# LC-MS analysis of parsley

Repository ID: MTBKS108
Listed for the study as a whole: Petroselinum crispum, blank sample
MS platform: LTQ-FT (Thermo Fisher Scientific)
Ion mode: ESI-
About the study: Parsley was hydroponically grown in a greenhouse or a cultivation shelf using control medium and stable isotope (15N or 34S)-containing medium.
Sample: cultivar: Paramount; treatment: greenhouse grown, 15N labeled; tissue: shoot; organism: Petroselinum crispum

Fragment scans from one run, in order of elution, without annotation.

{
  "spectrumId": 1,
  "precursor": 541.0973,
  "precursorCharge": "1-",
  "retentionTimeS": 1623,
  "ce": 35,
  "mz_array": [475.1873, 523.1220, 507.1348, 457.1588, 377.1110, 411.0640, 345.1876, 489.2039, 476.2936, 524.2053, 387.1316, 257.1164, 439.1683, 327.1968, 508.2406, 465.2054, 431.2587, 323.1001, 199.1269, 463.1472, 378.2048, 458.2704, 275.1796, 413.2171, 399.2592, 505.1511, 445.2582, 412.1697],
  "intensity_array": [999, 973, 561, 368, 333, 321, 272, 230, 174, 160, 155, 144, 126, 92, 87, 72, 70, 65, 63, 62, 61, 60, 59, 57, 55, 54, 49, 47]
}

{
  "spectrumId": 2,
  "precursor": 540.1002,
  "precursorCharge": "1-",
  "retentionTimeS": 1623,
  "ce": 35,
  "mz_array": [474.2209, 522.2230, 506.1376, 456.2744, 488.2879, 410.1185, 376.1687, 344.1381, 521.1037, 386.1852, 438.2247, 326.2268, 256.1370, 505.3773, 411.1362, 377.2034, 444.1025, 473.2144, 504.1321, 322.0563, 398.1083, 455.3047, 430.3495, 345.0688, 412.2365, 462.1832, 257.1628, 464.1707],
  "intensity_array": [999, 984, 512, 360, 320, 299, 280, 234, 140, 133, 133, 118, 109, 87, 82, 79, 72, 71, 70, 69, 64, 64, 62, 60, 60, 56, 55, 54]
}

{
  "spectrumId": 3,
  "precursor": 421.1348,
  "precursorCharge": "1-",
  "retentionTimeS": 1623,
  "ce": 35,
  "mz_array": [375.0217, 333.1664, 403.1764, 377.1327, 178.9447, 213.1062, 357.1750, 387.0450, 288.2299, 259.0816, 385.1090],
  "intensity_array": [999, 194, 117, 89, 83, 54, 44, 39, 35, 33, 33]
}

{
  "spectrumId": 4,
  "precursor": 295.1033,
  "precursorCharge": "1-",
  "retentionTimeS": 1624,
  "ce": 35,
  "mz_array": [118.9923, 143.0338, 88.9745, 113.0159, 100.9672, 120.0106, 101.9901, 89.9291, 113.9926, 144.0506, 132.9487, 178.9820, 161.0817, 131.0921, 132.0168, 162.0921, 179.8893, 250.1344, 148.1913, 94.9824, 150.0632, 86.9513, 124.9413, 149.0642, 126.0306, 114.8862, 96.0683, 251.9745],
  "intensity_array": [999, 807, 777, 735, 729, 583, 525, 427, 338, 335, 249, 229, 207, 190, 179, 171, 165, 147, 140, 140, 135, 135, 87, 85, 78, 69, 61, 44]
}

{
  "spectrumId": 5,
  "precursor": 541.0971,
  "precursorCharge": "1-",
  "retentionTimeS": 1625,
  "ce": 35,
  "mz_array": [475.3005, 523.1169, 507.2441, 457.2648, 377.1673, 411.2042, 345.1451, 489.2230, 474.1821, 522.0919, 257.1689, 387.1628, 506.3220, 327.2602, 439.2063, 431.3240, 456.1838, 463.1451, 199.0274, 399.2328, 465.1121, 505.0364, 275.2509, 437.0162, 410.3657, 445.2529, 361.2681, 323.1811],
  "intensity_array": [999, 873, 532, 384, 336, 245, 243, 242, 189, 169, 145, 144, 140, 114, 104, 93, 83, 76, 73, 72, 67, 61, 60, 58, 55, 49, 48, 47]
}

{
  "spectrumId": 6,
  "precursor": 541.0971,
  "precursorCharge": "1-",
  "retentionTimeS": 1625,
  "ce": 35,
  "mz_array": [475.1442, 523.0723, 507.1113, 457.2115, 377.2260, 411.1391, 345.1934, 489.1541, 257.1520, 524.0540, 387.2107, 476.2936, 327.1617, 439.1942, 508.2343, 465.1377, 323.0469, 463.2386, 431.2574, 275.1677, 199.1741, 413.2604, 505.0825, 399.1505, 458.2904, 437.1448, 445.1870, 181.1497],
  "intensity_array": [999, 935, 573, 357, 317, 307, 296, 228, 163, 149, 146, 134, 127, 120, 85, 78, 73, 68, 63, 61, 61, 53, 53, 50, 49, 48, 44, 38]
}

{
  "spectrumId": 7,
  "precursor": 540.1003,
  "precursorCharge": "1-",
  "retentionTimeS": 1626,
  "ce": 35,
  "mz_array": [474.2106, 522.1371, 506.2180, 456.1116, 521.5302, 376.0961, 488.1835, 344.1744, 410.2095, 386.1200, 473.3162, 256.1618, 438.2316, 430.1520, 326.0738, 377.0982, 461.9915, 345.2348, 505.3873, 412.2283, 398.2103, 257.1775, 464.0992, 198.9802, 504.1755, 444.2646, 436.2734, 411.1922],
  "intensity_array": [999, 768, 522, 398, 237, 236, 227, 226, 189, 151, 138, 120, 100, 81, 78, 73, 70, 64, 62, 57, 56, 56, 53, 52, 50, 44, 42, 41]
}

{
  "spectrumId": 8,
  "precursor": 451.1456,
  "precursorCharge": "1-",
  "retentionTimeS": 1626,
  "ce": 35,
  "mz_array": [405.1227, 331.1772, 433.0753, 363.1703, 407.0190, 379.1205, 319.1208, 375.3297, 295.1567, 389.2408, 313.2690, 243.1225, 421.3513, 199.0797, 155.1294, 242.1552, 413.3546, 416.9621, 169.1351, 333.1567, 364.2721, 231.1131, 385.2874, 289.2916, 295.8239, 287.0570, 317.0528, 329.1388],
  "intensity_array": [999, 594, 390, 300, 224, 132, 130, 130, 118, 97, 83, 71, 70, 68, 65, 65, 59, 56, 52, 51, 51, 48, 47, 47, 46, 46, 44, 42]
}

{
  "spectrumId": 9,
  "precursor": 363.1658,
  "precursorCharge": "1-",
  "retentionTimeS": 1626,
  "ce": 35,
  "mz_array": [161.0031, 317.1946, 201.0146, 179.0429, 295.2411, 234.9949, 143.0564, 327.2816, 345.1895, 113.0588, 183.1090, 159.0208, 165.0698, 319.1475, 118.9549, 261.2210, 302.9900, 299.2592, 130.9601, 121.0179, 126.9593, 147.0647, 152.9689, 144.8249, 273.0992, 209.2537],
  "intensity_array": [999, 766, 586, 509, 398, 393, 377, 361, 296, 289, 233, 163, 135, 133, 128, 110, 88, 53, 53, 52, 50, 44, 44, 43, 36, 30]
}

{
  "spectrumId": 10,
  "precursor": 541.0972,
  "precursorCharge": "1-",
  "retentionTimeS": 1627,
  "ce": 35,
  "mz_array": [475.1514, 523.0560, 507.1125, 457.2637, 377.1877, 411.1643, 345.2028, 489.1315, 387.2118, 257.2540, 439.1934, 524.0761, 327.1735, 476.3010, 465.0595, 508.1818, 431.1949, 463.2930, 275.1506, 323.0720, 199.0660, 413.2402, 399.1389, 361.1108, 505.1577, 437.2765, 458.1719, 445.2081],
  "intensity_array": [999, 912, 554, 350, 302, 298, 284, 213, 164, 150, 126, 121, 118, 112, 94, 75, 74, 67, 59, 57, 57, 55, 53, 49, 45, 45, 43, 43]
}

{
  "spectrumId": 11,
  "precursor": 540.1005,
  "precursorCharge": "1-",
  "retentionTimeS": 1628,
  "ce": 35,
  "mz_array": [474.1285, 522.0989, 506.1149, 456.2211, 376.0845, 410.1023, 344.2090, 488.2156, 521.3576, 386.1966, 256.1174, 438.1530, 473.0318, 377.1094, 464.1324, 430.2277, 326.1930, 462.2256, 412.1452, 504.0937, 444.1682, 257.1232, 343.3722, 437.4232, 411.1151, 345.2131, 455.3265, 360.1551],
  "intensity_array": [999, 888, 528, 372, 338, 219, 211, 193, 172, 106, 93, 93, 90, 84, 81, 80, 79, 73, 64, 64, 56, 55, 47, 46, 46, 44, 42, 42]
}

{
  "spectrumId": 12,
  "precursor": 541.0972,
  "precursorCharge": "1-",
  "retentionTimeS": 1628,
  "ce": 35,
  "mz_array": [524.0820, 476.1915, 525.0472, 475.2345, 508.0762, 509.2072, 413.1622, 458.1776, 345.1262, 507.1651, 412.0998, 477.2195, 457.2036, 378.1633, 377.0856, 379.0858, 257.0471, 490.1367, 491.1277, 346.1613, 327.2525, 388.1877, 441.1125, 489.1154, 387.1472, 440.1708, 459.0798, 258.1053],
  "intensity_array": [999, 902, 763, 728, 486, 342, 297, 280, 273, 260, 248, 238, 237, 217, 213, 203, 199, 187, 165, 156, 123, 114, 101, 100, 96, 88, 85, 82]
}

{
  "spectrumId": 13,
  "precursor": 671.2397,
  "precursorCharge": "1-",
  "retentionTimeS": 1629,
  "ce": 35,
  "mz_array": [295.1758, 329.2438, 653.2244, 543.2492, 337.1050, 541.2636, 581.3086, 377.2212, 258.9285],
  "intensity_array": [999, 177, 98, 74, 63, 40, 33, 31, 31]
}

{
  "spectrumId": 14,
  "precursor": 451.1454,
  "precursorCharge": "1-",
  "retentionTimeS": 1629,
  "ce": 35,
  "mz_array": [433.1884, 363.0408, 405.2323, 331.1519, 407.2718, 379.3077, 375.1665, 319.0560, 289.2498, 428.4926, 359.3366, 303.1980, 309.2002, 335.2426, 151.1884, 271.2238, 295.3192, 213.0337, 245.0243, 353.0332, 243.1743, 275.2584, 389.0903, 367.2260, 305.2787, 301.8276],
  "intensity_array": [999, 855, 854, 460, 391, 269, 260, 207, 178, 157, 116, 93, 89, 86, 86, 85, 85, 71, 70, 62, 55, 53, 43, 40, 37, 34]
}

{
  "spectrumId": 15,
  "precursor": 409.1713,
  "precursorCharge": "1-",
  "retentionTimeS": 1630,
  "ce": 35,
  "mz_array": [363.1320, 179.0474],
  "intensity_array": [999, 97]
}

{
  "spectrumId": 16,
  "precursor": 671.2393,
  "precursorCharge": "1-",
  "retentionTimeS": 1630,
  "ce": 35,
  "mz_array": [295.1684, 329.1318, 653.1489],
  "intensity_array": [999, 184, 68]
}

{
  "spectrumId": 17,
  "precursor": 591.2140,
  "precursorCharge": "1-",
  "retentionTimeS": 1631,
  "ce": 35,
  "mz_array": [295.1290, 573.2661, 545.1422],
  "intensity_array": [999, 104, 47]
}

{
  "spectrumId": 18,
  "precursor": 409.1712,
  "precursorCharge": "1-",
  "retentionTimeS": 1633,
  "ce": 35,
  "mz_array": [363.2558, 179.0774],
  "intensity_array": [999, 114]
}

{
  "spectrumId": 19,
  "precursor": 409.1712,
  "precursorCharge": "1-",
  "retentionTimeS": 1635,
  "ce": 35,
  "mz_array": [363.1556, 178.9512],
  "intensity_array": [999, 74]
}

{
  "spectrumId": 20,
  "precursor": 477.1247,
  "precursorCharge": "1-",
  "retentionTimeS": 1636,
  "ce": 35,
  "mz_array": [337.1948, 459.0185, 277.0843, 319.2053, 429.1480, 175.0003, 157.0334, 217.0442, 309.0956, 301.1710, 287.1460, 293.0165, 161.0252, 417.2012, 143.0279, 445.2000, 275.2068, 139.0876, 431.0414, 201.0122, 415.2256, 295.2154, 441.2273, 433.1896, 427.1709, 199.0657, 283.0692, 315.1566],
  "intensity_array": [999, 720, 352, 248, 205, 199, 169, 161, 151, 149, 143, 137, 135, 126, 89, 85, 60, 52, 51, 48, 48, 47, 40, 39, 36, 36, 32, 31]
}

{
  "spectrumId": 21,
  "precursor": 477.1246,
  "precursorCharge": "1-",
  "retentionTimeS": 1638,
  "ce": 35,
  "mz_array": [337.0786, 459.2386, 277.0229, 429.0595, 217.0155, 319.0822, 417.1683, 175.0329, 157.0174, 287.1849, 301.0747, 309.1826, 161.0224, 441.1869, 283.0896, 445.2009, 138.9532, 201.0776, 433.0697, 293.0226, 431.1810, 275.1488, 327.0850, 415.1402, 259.0971, 430.2265, 159.0017, 143.0062],
  "intensity_array": [999, 869, 519, 389, 264, 262, 239, 231, 215, 207, 206, 198, 150, 127, 95, 94, 94, 91, 83, 77, 69, 63, 62, 61, 60, 57, 55, 48]
}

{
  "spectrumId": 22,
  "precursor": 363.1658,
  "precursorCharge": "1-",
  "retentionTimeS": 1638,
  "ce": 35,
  "mz_array": [160.9478, 201.0975, 235.0795, 317.1916, 327.2101, 183.0134, 319.2217, 112.9573, 147.0419, 178.9915, 345.2445, 143.0504, 260.9219, 295.1433, 165.0790, 118.8925, 159.0107, 275.1913, 144.8924, 130.9570],
  "intensity_array": [999, 451, 329, 280, 216, 174, 134, 131, 129, 123, 121, 114, 94, 92, 67, 58, 57, 38, 36, 30]
}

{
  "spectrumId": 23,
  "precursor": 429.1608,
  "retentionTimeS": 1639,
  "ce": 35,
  "mz_array": [383.2365, 410.9700, 369.1247],
  "intensity_array": [999, 107, 50]
}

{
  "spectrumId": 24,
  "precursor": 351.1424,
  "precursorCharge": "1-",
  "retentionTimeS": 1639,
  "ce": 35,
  "mz_array": [189.0412, 185.1715, 231.1912, 170.9895, 127.0386, 333.1148, 143.0552, 173.1002],
  "intensity_array": [999, 139, 127, 96, 72, 54, 53, 43]
}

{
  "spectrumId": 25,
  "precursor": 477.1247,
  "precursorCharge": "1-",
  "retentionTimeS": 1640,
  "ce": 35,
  "mz_array": [337.0921, 459.2140, 429.1235, 277.1075, 319.1579, 309.2418, 217.0392, 174.9928, 157.0392, 417.1214, 301.1767, 293.1701, 441.1515, 431.1748, 287.1609, 161.0722, 275.0586, 201.1003, 433.2016, 427.1841, 445.1216, 283.0551, 142.9874, 139.0386, 193.0399, 415.2253, 327.1866, 258.9874],
  "intensity_array": [999, 740, 495, 410, 285, 284, 277, 238, 205, 181, 173, 124, 111, 103, 101, 100, 82, 79, 73, 64, 63, 61, 57, 51, 51, 50, 44, 41]
}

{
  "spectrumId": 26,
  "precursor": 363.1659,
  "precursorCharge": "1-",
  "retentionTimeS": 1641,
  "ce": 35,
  "mz_array": [160.9345, 317.1409, 201.0740, 235.1131, 295.0840, 327.1106, 345.1418, 113.0012, 178.9352, 183.0101, 260.7810, 142.9491, 146.9889, 165.0614, 279.0059, 319.3744, 318.7574, 159.0060, 128.8989, 118.9983, 243.1673, 329.0743, 335.0790, 315.1774],
  "intensity_array": [999, 427, 357, 334, 266, 210, 159, 145, 133, 123, 117, 107, 94, 84, 78, 75, 66, 50, 46, 46, 41, 36, 31, 31]
}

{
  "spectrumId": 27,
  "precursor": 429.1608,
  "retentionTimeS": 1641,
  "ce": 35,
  "mz_array": [383.1871, 411.1797, 369.0684, 174.9896],
  "intensity_array": [999, 86, 52, 33]
}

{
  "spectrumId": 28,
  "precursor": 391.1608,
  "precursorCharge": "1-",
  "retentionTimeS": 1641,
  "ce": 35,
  "mz_array": [345.2791, 344.6561, 347.1904, 326.8058, 161.0170, 157.0103, 373.1750, 297.2017, 229.2621],
  "intensity_array": [999, 172, 95, 92, 68, 51, 49, 45, 40]
}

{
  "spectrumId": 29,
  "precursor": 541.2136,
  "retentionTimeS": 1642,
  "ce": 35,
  "mz_array": [495.2311, 523.0743, 475.1231, 507.2110, 457.2271, 345.1639, 377.1470, 489.1821, 411.2565, 387.1904, 439.1840, 257.1420, 327.2020, 437.0904, 465.1026, 505.0651, 413.2308, 421.1460, 274.9637, 399.2219, 361.2824, 322.9447, 497.3323, 431.2889, 463.3011, 445.3690, 199.2546, 291.1736],
  "intensity_array": [999, 830, 759, 399, 275, 246, 225, 186, 169, 152, 145, 125, 113, 76, 75, 58, 56, 56, 52, 52, 50, 47, 44, 41, 40, 38, 36, 31]
}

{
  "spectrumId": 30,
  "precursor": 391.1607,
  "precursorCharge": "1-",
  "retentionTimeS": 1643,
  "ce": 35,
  "mz_array": [345.1127, 327.0023, 347.1262, 373.2923, 303.2034, 229.2081],
  "intensity_array": [999, 96, 89, 51, 44, 34]
}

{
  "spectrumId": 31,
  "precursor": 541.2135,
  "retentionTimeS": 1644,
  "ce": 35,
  "mz_array": [495.3246, 523.2073, 475.3044, 507.1072, 377.0974, 457.2522, 345.1426, 411.1282, 489.0645, 257.0693, 327.2056, 387.2617, 465.2894, 439.0724, 413.2916, 463.2214, 275.1198, 437.0800, 399.0618, 497.0186],
  "intensity_array": [999, 580, 566, 268, 187, 165, 147, 126, 123, 79, 77, 61, 60, 52, 51, 43, 42, 34, 33, 32]
}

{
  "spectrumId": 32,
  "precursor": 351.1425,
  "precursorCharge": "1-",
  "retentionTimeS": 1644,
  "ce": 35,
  "mz_array": [189.0203, 171.0916, 185.1622, 231.1794, 127.0514, 143.0765, 333.1155],
  "intensity_array": [999, 154, 152, 116, 83, 80, 43]
}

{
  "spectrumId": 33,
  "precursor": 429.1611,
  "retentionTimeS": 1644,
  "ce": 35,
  "mz_array": [383.2145, 411.1622, 369.1315, 174.9940, 345.0645, 253.1603],
  "intensity_array": [999, 232, 100, 51, 37, 35]
}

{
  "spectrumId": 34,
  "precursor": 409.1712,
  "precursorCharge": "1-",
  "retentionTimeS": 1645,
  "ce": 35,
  "mz_array": [364.1942, 178.9544, 363.1623, 180.0416],
  "intensity_array": [999, 86, 79, 37]
}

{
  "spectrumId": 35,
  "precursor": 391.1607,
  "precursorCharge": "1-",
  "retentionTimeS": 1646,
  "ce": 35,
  "mz_array": [345.0637, 326.9580, 347.2214, 373.0135],
  "intensity_array": [999, 140, 94, 50]
}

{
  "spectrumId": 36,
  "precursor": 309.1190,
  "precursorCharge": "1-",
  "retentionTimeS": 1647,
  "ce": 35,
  "mz_array": [257.1091, 291.1381, 275.0198, 147.0786, 179.0387, 161.0757, 129.0246, 100.9274, 118.9651, 263.1887, 112.9783, 225.0988, 145.1240, 181.1069, 143.0378, 249.1914, 265.1358, 217.0038, 267.1562, 281.0460, 247.0100, 233.1128, 230.9573, 131.0808, 222.7788, 246.2580, 237.0308],
  "intensity_array": [999, 943, 918, 661, 551, 355, 355, 298, 277, 218, 207, 185, 125, 118, 118, 93, 85, 78, 76, 72, 70, 69, 46, 46, 38, 36, 32]
}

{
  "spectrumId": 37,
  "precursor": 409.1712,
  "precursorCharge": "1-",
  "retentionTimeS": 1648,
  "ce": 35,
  "mz_array": [364.2951, 178.8863, 179.9308, 366.2140],
  "intensity_array": [999, 135, 88, 36]
}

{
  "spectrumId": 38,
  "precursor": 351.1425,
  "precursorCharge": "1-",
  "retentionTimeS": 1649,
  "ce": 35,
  "mz_array": [189.0289, 185.0382, 171.0033, 231.0587, 126.9612, 143.1026, 333.1645, 173.1128],
  "intensity_array": [999, 126, 123, 93, 72, 47, 43, 35]
}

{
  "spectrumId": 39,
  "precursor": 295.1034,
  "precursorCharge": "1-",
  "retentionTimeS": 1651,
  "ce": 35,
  "mz_array": [118.9810, 112.9315, 88.9745, 100.9711, 143.0259, 161.0389, 130.9243, 178.9406, 133.0221, 148.9675, 124.9738, 181.1054, 87.0535, 249.1825, 94.8673],
  "intensity_array": [999, 849, 634, 626, 594, 254, 234, 191, 162, 105, 72, 70, 68, 59, 53]
}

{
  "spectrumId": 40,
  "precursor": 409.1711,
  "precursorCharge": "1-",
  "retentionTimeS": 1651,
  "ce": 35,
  "mz_array": [364.2248, 363.3338, 179.0778, 179.9507, 366.1572],
  "intensity_array": [999, 98, 88, 55, 43]
}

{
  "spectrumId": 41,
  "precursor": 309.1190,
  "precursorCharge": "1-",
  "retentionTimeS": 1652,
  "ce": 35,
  "mz_array": [275.0619, 263.1400, 291.0815, 257.0292, 179.0216, 237.1560, 147.0347, 129.0930, 161.0101, 118.9040, 112.9557, 100.9723, 224.7962, 143.1146, 144.9767, 180.8869, 201.1774, 235.1426, 131.0362, 88.9776, 265.1575, 219.0907, 248.9373, 233.1521, 175.0857, 199.0213, 124.9796, 280.9505],
  "intensity_array": [999, 921, 906, 892, 630, 540, 508, 370, 334, 276, 270, 259, 232, 206, 175, 112, 112, 112, 108, 88, 69, 69, 66, 60, 54, 53, 52, 52]
}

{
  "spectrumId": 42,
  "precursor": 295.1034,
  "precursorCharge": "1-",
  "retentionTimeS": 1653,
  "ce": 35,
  "mz_array": [112.9204, 119.0178, 100.9960, 89.0147, 143.0464, 161.0328, 178.9822, 133.0005, 130.9731, 181.0492, 249.0337, 125.0903, 148.9476, 87.0278, 277.1668, 84.9137, 191.0593],
  "intensity_array": [999, 970, 743, 714, 574, 380, 320, 296, 263, 143, 126, 118, 79, 79, 51, 39, 36]
}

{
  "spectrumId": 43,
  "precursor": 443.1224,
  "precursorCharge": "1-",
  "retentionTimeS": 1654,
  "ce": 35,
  "mz_array": [425.1414, 251.0125, 396.2236, 156.9166],
  "intensity_array": [999, 79, 43, 37]
}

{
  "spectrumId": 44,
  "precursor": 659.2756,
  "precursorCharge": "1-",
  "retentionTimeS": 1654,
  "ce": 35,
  "mz_array": [295.0956, 641.2095, 615.2887, 309.0034, 389.0291, 383.4046, 539.1211, 279.2287, 493.2972, 495.2350, 543.3007, 567.1966, 483.3251],
  "intensity_array": [999, 174, 132, 130, 101, 97, 61, 60, 60, 45, 40, 30, 30]
}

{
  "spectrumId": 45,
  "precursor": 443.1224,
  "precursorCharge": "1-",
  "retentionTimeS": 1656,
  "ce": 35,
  "mz_array": [425.2182, 251.1011, 174.9550, 157.0448],
  "intensity_array": [999, 83, 41, 32]
}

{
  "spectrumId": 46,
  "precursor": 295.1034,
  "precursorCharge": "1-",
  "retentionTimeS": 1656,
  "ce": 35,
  "mz_array": [118.9704, 112.9690, 101.0468, 143.0008, 88.9945, 161.0026, 133.1127, 179.0414, 131.0495, 125.0446, 181.0723, 251.1167, 149.0222, 249.2418, 87.0168, 276.9324, 98.9806, 163.2085, 159.0883, 96.9312],
  "intensity_array": [999, 644, 559, 515, 450, 328, 307, 268, 242, 152, 117, 86, 83, 82, 74, 72, 41, 37, 31, 31]
}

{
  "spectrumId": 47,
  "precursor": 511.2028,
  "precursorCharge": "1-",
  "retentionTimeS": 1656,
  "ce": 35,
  "mz_array": [493.1269, 335.1367, 451.3125, 465.1581, 161.0437, 431.2729, 475.1605, 175.0801, 157.0327, 477.3460, 217.0782, 337.2673, 419.0673, 421.1479, 397.1258, 293.1521, 375.3724, 393.3707, 395.0073, 220.0979, 436.9550, 191.1273, 212.9422, 372.8831],
  "intensity_array": [999, 893, 370, 323, 235, 234, 156, 144, 128, 123, 107, 93, 72, 52, 49, 49, 43, 42, 40, 38, 34, 33, 31, 31]
}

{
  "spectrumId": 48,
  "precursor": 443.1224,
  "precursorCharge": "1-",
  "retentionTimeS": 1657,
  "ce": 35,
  "mz_array": [426.2204, 425.1690, 252.0919, 251.1805, 157.0110, 408.1719],
  "intensity_array": [999, 327, 71, 52, 38, 32]
}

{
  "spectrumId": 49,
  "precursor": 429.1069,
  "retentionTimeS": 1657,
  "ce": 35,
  "mz_array": [383.1497, 411.2716, 369.1670, 174.9789, 265.1078, 410.6676, 156.9723, 341.1835, 173.0090, 382.2448, 292.9933, 311.2452, 357.7214, 309.0477, 384.3634, 312.2086, 221.1199, 296.1673, 212.9735, 367.3010, 337.2343, 323.1698, 214.0556, 219.9777, 345.1243, 385.0914, 353.1396, 267.1553],
  "intensity_array": [999, 723, 448, 405, 389, 196, 164, 163, 155, 144, 121, 106, 100, 93, 92, 91, 84, 82, 72, 67, 65, 61, 52, 47, 45, 45, 43, 43]
}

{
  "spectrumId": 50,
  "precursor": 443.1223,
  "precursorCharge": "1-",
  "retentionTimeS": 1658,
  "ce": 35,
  "mz_array": [425.1762, 251.1676, 157.0232, 407.1264, 175.0169],
  "intensity_array": [999, 84, 34, 32, 30]
}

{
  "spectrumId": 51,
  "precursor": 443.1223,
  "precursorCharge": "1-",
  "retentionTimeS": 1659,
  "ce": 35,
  "mz_array": [426.1547, 425.1462, 251.0829, 252.1842],
  "intensity_array": [999, 252, 60, 51]
}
